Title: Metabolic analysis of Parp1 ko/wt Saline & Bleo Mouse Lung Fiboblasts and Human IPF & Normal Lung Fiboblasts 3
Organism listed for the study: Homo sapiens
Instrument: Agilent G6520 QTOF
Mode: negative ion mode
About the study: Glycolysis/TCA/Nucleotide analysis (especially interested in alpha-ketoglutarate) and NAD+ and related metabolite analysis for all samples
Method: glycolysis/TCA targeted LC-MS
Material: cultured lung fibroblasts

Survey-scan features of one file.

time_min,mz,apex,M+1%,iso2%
9.84,263.054,1.6e3,-,-
9.89,284.268,1.8e3,-,-
9.93,208.069,1.1e3,-,-
9.94,227.201,1.6e3,-,-
9.96,345.089,1.3e3,-,-
9.98,281.247,1.2e3,-,-
10.09,171.101,1.1e3,-,-
10.19,581.955,1.4e3,-,-
10.24,248.042,2.8e3,-,-
10.28,274.051,2.1e3,-,-
10.28,258.920,1.2e3,-,-
10.31,157.122,2.6e3,-,-
10.34,249.036,7.1e3,-,-
10.34,217.002,4.6e3,-,-
10.36,284.264,1.4e3,-,-
10.37,247.040,1.7e4,-,-
10.44,345.089,1.7e3,-,-
10.59,263.052,1.5e3,-,-
10.76,193.055,1.5e3,-,-
10.95,241.219,1.3e3,-,-
10.97,263.052,1.5e3,-,-
10.97,1031.013,1.4e3,-,-
10.99,345.085,1.1e3,-,-
11.05,210.931,1.2e3,-,-
11.09,193.053,1.6e3,-,-
11.12,197.807,1.1e3,-,-
11.15,284.267,1.6e3,-,-
11.22,171.136,1.5e3,-,-
11.27,128.035,2.4e3,-,-
11.37,210.933,1.4e3,-,-
11.40,285.099,1.7e3,-,-
11.48,805.984,1.3e5,17,2
11.48,896.014,3.9e3,-,-
11.48,940.002,2.0e3,-,-
11.48,305.019,1.3e3,-,-
11.48,281.246,1.3e3,-,-
11.55,121.030,1.1e3,-,-
11.62,248.043,2.1e3,-,-
11.72,345.093,1.1e3,-,-
11.85,171.136,1.5e3,-,-
11.93,959.984,1.5e3,-,-
11.95,345.088,1.2e3,-,-
12.00,227.201,1.2e3,-,-
12.05,281.250,1.2e3,-,-
12.11,121.031,1.2e3,-,-
12.15,176.045,1.1e3,-,-
12.30,116.971,1.6e3,-,-
12.33,780.026,1.5e3,-,-
12.33,121.032,1.1e3,-,-
12.35,193.053,1.4e3,-,-
12.43,176.983,1.1e3,-,-
12.45,141.016,1.4e4,5,-
12.53,984.004,1.4e3,-,-
12.58,284.266,1.4e3,-,-
12.71,176.985,1.3e3,-,-
12.78,171.137,1.3e3,-,-
12.83,154.946,1.6e3,-,-
12.84,232.923,1.3e3,-,-
12.93,194.904,1.2e3,-,-
12.94,115.076,1.2e3,-,-
12.99,241.219,1.2e3,-,-
13.03,241.216,1.3e3,-,-
13.04,59.014,4.1e3,-,-
13.21,984.002,1.3e3,-,-
13.31,227.201,1.1e3,-,-
13.34,194.905,1.3e3,-,-
13.36,171.101,1.3e3,-,-
13.47,197.806,1.2e3,-,-
13.51,193.053,1.2e3,-,-
13.64,241.216,1.4e3,-,-
13.66,345.087,1.2e3,-,-
13.71,135.894,1.2e3,-,-
13.76,284.266,1.3e3,-,-
13.79,325.018,1.1e3,-,-
13.85,263.051,1.2e3,-,-
13.85,959.973,1.2e3,-,-
13.87,248.040,1.4e3,-,-
13.87,193.054,1.1e3,-,-
13.99,241.214,1.1e3,-,-
13.99,121.031,1.1e3,-,-
14.05,197.805,1.1e3,-,-
14.10,248.043,1.5e3,-,-
14.22,171.136,1.3e3,-,-
14.29,241.216,1.3e3,-,-
14.37,143.106,1.1e3,-,-
14.37,487.284,1.1e3,-,-
14.40,195.809,1.2e3,-,-
14.44,284.265,1.2e3,-,-
14.47,345.087,1.2e3,-,-
14.52,197.807,1.1e3,-,-
14.53,234.921,1.3e3,-,-
14.58,174.954,1.8e3,-,-
14.65,662.098,2.1e3,29,-
14.67,540.051,7.2e3,23,8
14.67,959.988,2.6e3,-,-
14.67,984.003,1.3e3,-,-
14.68,691.978,1.3e3,-,-
14.78,1005.971,1.1e3,-,-
14.80,234.920,1.4e3,-,-
14.80,959.971,1.1e3,-,-
14.82,258.919,1.1e3,-,-
14.83,325.018,1.7e3,-,-
14.85,197.807,1.1e3,-,-
14.93,345.087,1.3e3,-,-
15.08,805.985,1.5e5,16,3
15.08,996.009,1.1e5,20,4
15.08,982.019,4.0e4,-,-
15.08,880.020,1.6e4,21,5
15.08,727.992,7.1e3,14,-
15.08,960.001,6.1e3,20,-
15.08,896.015,4.3e3,-,-
15.08,691.974,3.0e3,-,-
15.08,827.986,2.9e3,-,-
15.08,1176.238,2.1e3,-,-
15.08,940.001,1.9e3,-,-
15.08,984.007,1.7e3,-,-
15.08,581.957,1.6e3,-,-
15.08,171.137,1.2e3,-,-
15.16,325.017,1.8e3,-,-
15.21,171.134,1.1e3,-,-
15.25,284.267,1.2e3,-,-
15.26,258.920,1.6e3,-,-
15.36,234.921,1.3e3,-,-
15.38,807.994,1.7e3,-,-
15.38,274.051,1.3e3,-,-
15.38,983.996,1.2e3,-,-
15.51,233.923,1.2e3,-,-
15.53,284.264,1.1e3,-,-
15.73,174.954,1.4e3,-,-
15.74,210.931,4.9e3,-,-
15.78,984.000,1.1e3,-,-
15.86,209.933,1.3e3,-,-
15.99,233.924,1.4e3,-,-
15.99,195.032,1.1e3,-,-
16.03,174.952,1.4e3,-,-
16.04,364.887,1.1e3,-,-
16.08,232.924,6.6e3,-,-
16.08,288.908,2.3e3,-,-
16.21,256.236,2.1e3,-,-
16.22,209.936,1.2e3,-,-
16.24,241.216,1.3e3,-,-
16.27,959.984,2.3e3,-,-
16.29,286.910,4.2e3,-,-
16.29,284.266,1.2e3,-,-
16.37,306.075,5.8e3,-,-
16.37,249.032,2.7e3,-,-
16.39,272.882,1.2e3,-,-
16.39,174.956,1.2e3,-,-
16.44,248.075,1.4e3,-,-
16.47,288.909,1.8e3,-,-
16.51,176.044,1.2e3,-,-
16.52,336.897,1.3e3,-,-
16.52,330.917,1.3e3,-,-
16.54,171.102,1.2e3,-,-
16.54,497.169,1.1e3,29,-
16.59,261.056,1.9e3,-,-
16.59,174.953,1.2e3,-,-
16.61,285.100,1.2e3,-,-
16.64,136.934,1.2e3,-,-
16.66,209.933,1.2e3,-,-
16.72,249.035,2.6e3,14,-
16.72,115.074,1.1e3,-,-
16.77,309.101,1.2e3,-,-
16.79,174.042,1.9e3,-,-
16.82,312.909,1.3e3,-,-
16.82,984.003,1.2e3,-,-
16.87,187.097,1.3e3,-,-
16.89,256.235,1.7e3,-,-
16.94,133.013,1.7e4,5,-
16.94,115.003,3.8e3,-,-
16.94,117.017,1.9e3,-,-
16.95,959.987,2.1e3,-,-
16.99,236.987,1.3e3,-,-
17.09,384.968,1.3e3,-,-
17.09,138.974,1.2e3,-,-
17.10,229.012,3.4e3,-,-
17.12,420.995,2.0e3,-,-
17.12,343.019,1.9e3,-,-
17.12,531.091,1.5e3,-,-
17.14,265.041,2.9e4,-,-
17.14,96.968,2.7e3,-,-
17.14,264.040,1.9e3,-,-
17.14,306.997,1.2e3,-,-
17.15,259.021,1.1e4,-,-
17.15,289.031,3.4e3,-,-
17.15,363.007,2.4e3,-,-
17.15,241.214,1.1e3,-,-
17.20,252.914,3.3e3,-,-
17.20,174.944,1.6e3,-,-
17.24,287.951,1.6e3,-,-
17.25,784.147,9.2e3,35,12
17.25,198.956,1.1e3,-,-
17.27,288.948,7.0e3,18,11
17.27,366.925,1.9e3,-,-
17.29,391.571,1.1e3,-,-
17.30,285.098,1.1e3,-,-
17.34,664.115,9.7e3,29,9
17.34,959.975,1.3e3,-,-
17.34,241.217,1.3e3,-,-
17.34,984.004,1.3e3,-,-
17.45,173.957,1.5e3,-,-
17.45,285.101,1.3e3,-,-
17.53,121.030,1.5e3,-,-
17.60,209.934,1.1e3,-,-
17.65,128.034,1.8e3,-,-
17.67,233.923,1.1e3,-,-
17.72,288.910,1.7e3,-,-
17.88,330.917,1.4e3,-,-
17.90,174.952,2.4e3,-,-
17.92,312.906,1.7e3,-,-
17.93,136.935,1.3e3,-,-
17.95,234.920,1.5e3,-,-
17.97,232.924,6.0e3,-,-
18.05,959.988,2.8e3,-,-
18.05,233.922,1.3e3,-,-
18.05,1176.235,1.2e3,-,-
18.05,984.002,1.1e3,-,-
18.08,336.897,1.4e3,27,-
18.08,257.928,1.1e3,-,-
18.11,209.933,1.3e3,-,-
18.13,285.099,1.2e3,-,-
18.16,136.891,4.8e3,-,-
18.16,116.928,1.5e3,-,-
18.18,134.894,1.3e4,-,-
18.18,195.905,2.0e3,-,-
18.21,272.883,2.4e3,-,-
18.23,194.905,1.0e4,-,-
18.25,176.895,1.5e3,-,-
18.26,135.894,1.8e3,-,-
18.33,780.027,1.4e3,-,-
18.41,362.049,7.3e3,17,-
18.41,193.052,1.2e3,-,-
18.51,984.005,1.2e3,-,-
18.69,286.910,3.7e3,-,-
18.71,288.910,2.0e3,-,-
18.76,241.216,1.2e3,-,-
18.78,343.071,6.6e3,27,-
18.79,174.956,1.4e3,-,-
18.81,517.036,1.2e3,-,-
18.83,208.934,1.0e4,-,-
18.84,233.924,1.2e3,-,-
18.89,272.882,1.1e3,-,-
18.93,209.934,1.2e3,-,-
18.98,275.016,2.2e3,-,-
18.98,285.099,1.3e3,-,-
19.01,258.920,2.5e3,-,-
19.01,234.921,1.5e3,-,-
19.13,117.017,1.5e3,-,-
19.13,129.019,1.5e3,-,-
19.13,620.018,1.2e3,-,-
19.14,294.992,3.3e3,-,-
19.16,191.019,5.1e4,7,-
19.16,173.006,5.7e3,11,-
19.16,742.064,4.0e3,34,9
19.18,227.200,1.1e3,-,-
19.21,179.028,2.2e3,-,-
19.22,431.111,2.0e3,-,-
19.22,89.043,1.1e3,-,-
19.24,197.039,1.1e5,1,2
19.24,116.025,1.4e4,-,-
19.24,301.012,1.1e4,-,-
19.26,300.015,3.0e3,-,-
19.26,152.045,1.2e3,-,-
19.27,378.989,5.6e3,15,-
19.27,196.035,3.8e3,-,-
19.27,258.919,1.6e3,-,-
19.27,111.008,1.5e3,-,-
19.27,416.098,1.1e3,-,-
19.31,134.036,2.8e3,-,-
19.32,256.235,1.3e3,-,-
19.34,372.969,1.6e3,-,-
19.36,417.095,3.5e3,-,-
19.37,184.985,4.9e3,-,-
19.37,377.992,1.6e3,-,-
19.37,984.006,1.4e3,-,-
19.39,136.890,1.4e3,-,-
19.44,1005.967,1.1e3,-,-
19.51,248.970,2.5e3,-,-
19.56,288.908,1.7e3,-,-
19.59,294.994,1.7e3,-,-
19.72,193.052,1.2e3,-,-
19.72,209.936,1.2e3,-,-
19.76,166.974,1.5e3,-,-
19.76,857.973,1.3e3,-,-
19.82,984.003,1.2e3,-,-
19.82,1005.973,1.1e3,-,-
19.85,256.235,1.7e3,-,-
19.85,233.926,1.2e3,-,-
19.97,426.020,6.8e3,16,-
19.97,440.036,1.1e3,-,-
19.99,441.039,7.0e3,-,-
19.99,440.039,1.4e3,-,-
19.99,233.923,1.1e3,-,-
20.02,288.910,1.5e3,-,-
20.10,959.984,1.8e3,-,-
20.17,233.923,1.1e3,-,-
20.24,312.906,1.6e3,-,-
20.27,261.056,1.8e3,-,-
20.30,286.911,3.7e3,-,-
20.38,336.897,1.3e3,-,-
20.42,984.008,1.3e3,-,-
20.53,338.989,2.6e3,-,-
20.53,755.981,1.2e3,-,-
20.55,487.283,1.6e3,-,-
20.57,288.908,1.9e3,-,-
20.58,234.921,1.2e3,-,-
20.62,330.917,1.7e3,-,-
20.70,285.099,1.4e3,-,-
20.75,173.957,2.0e3,-,-
20.75,255.820,1.1e3,-,-
20.77,403.554,6.5e3,33,-
20.77,808.115,6.2e3,31,14
20.78,959.975,1.3e3,-,-
20.83,776.107,1.4e3,32,-
20.83,442.013,1.1e3,-,-
20.85,387.549,1.8e3,-,-
20.88,128.035,1.3e3,-,-
20.96,959.984,1.7e3,-,-
21.00,248.973,1.5e3,-,-
21.05,288.908,1.5e3,-,-
21.06,157.122,1.5e3,-,-
21.06,371.537,1.2e3,-,-
21.08,249.038,2.1e3,-,-
21.11,128.034,1.4e3,-,-
21.15,234.922,1.1e3,-,-
21.21,248.971,1.7e3,-,-
21.28,285.099,1.4e3,-,-
21.33,288.907,1.5e3,-,-
21.40,209.934,1.4e3,-,-
21.41,312.906,1.6e3,23,-
21.43,193.052,1.2e3,-,-
21.46,208.934,1.1e4,-,-
21.46,288.910,1.5e3,-,-
21.48,249.039,2.0e3,-,-
21.48,136.891,1.4e3,-,-
21.56,857.974,1.3e3,-,-
21.61,173.956,2.2e3,-,-
21.63,233.924,1.2e3,-,-
21.66,210.931,5.0e3,-,-
21.69,261.056,1.9e3,-,-
21.74,330.915,1.6e3,37,-
21.76,292.890,1.3e3,33,-
21.78,288.910,1.6e3,-,-
21.78,176.045,1.1e3,-,-
21.99,896.016,1.7e3,34,-
21.99,1176.231,1.5e3,-,-
21.99,984.006,1.4e3,-,-
21.99,312.909,1.3e3,-,-
21.99,827.985,1.3e3,-,-
22.06,233.922,1.1e3,-,-
22.11,285.095,1.2e3,-,-
22.11,284.267,1.1e3,-,-
22.14,505.986,2.9e3,21,-
22.14,288.908,1.8e3,-,-
22.16,516.019,1.7e3,-,-
22.17,330.915,1.8e3,-,-
22.27,285.099,1.4e3,-,-
22.29,193.053,1.2e3,-,-
22.37,234.922,1.3e3,-,-
22.49,157.120,1.2e3,-,-
22.56,256.236,1.3e3,-,-
22.59,261.056,1.7e3,-,-
22.62,967.999,1.1e3,-,-
22.66,233.924,1.3e3,-,-
22.67,258.920,3.0e3,-,-
22.69,330.917,1.8e3,-,-
22.75,234.922,1.1e3,-,-
22.77,261.058,1.5e3,-,-
22.82,155.946,1.2e3,-,-
22.84,272.883,1.1e3,-,-
22.85,119.135,1.2e3,-,-
22.87,285.099,1.6e3,-,-
22.92,136.892,1.2e3,-,-
22.99,312.906,1.8e3,24,49
23.00,521.981,2.4e3,-,-
23.05,1042.047,1.1e3,-,-
23.10,1062.017,3.5e3,23,-
23.10,959.992,2.3e3,-,-
23.10,1031.014,1.6e3,-,-
23.10,984.007,1.2e3,-,-
23.14,336.897,1.5e3,30,-
23.15,285.098,1.4e3,-,-
23.25,193.053,1.1e3,-,-
23.27,285.097,1.4e3,-,-
23.29,286.911,3.8e3,-,-
23.29,233.922,1.1e3,-,-
23.37,249.039,1.9e3,-,-
23.38,176.045,1.2e3,-,-
23.43,234.921,1.3e3,-,-
23.57,210.931,4.5e3,-,-
23.57,261.058,1.7e3,-,-
23.58,983.997,1.2e3,-,-
23.60,233.924,1.3e3,-,-
23.67,209.934,1.6e3,-,-
23.67,310.901,1.1e3,-,-
23.85,807.984,1.2e3,-,-
23.87,193.052,1.2e3,-,-
23.93,292.890,1.4e3,-,-
23.93,197.041,1.3e3,-,-
23.96,256.235,1.3e3,-,-
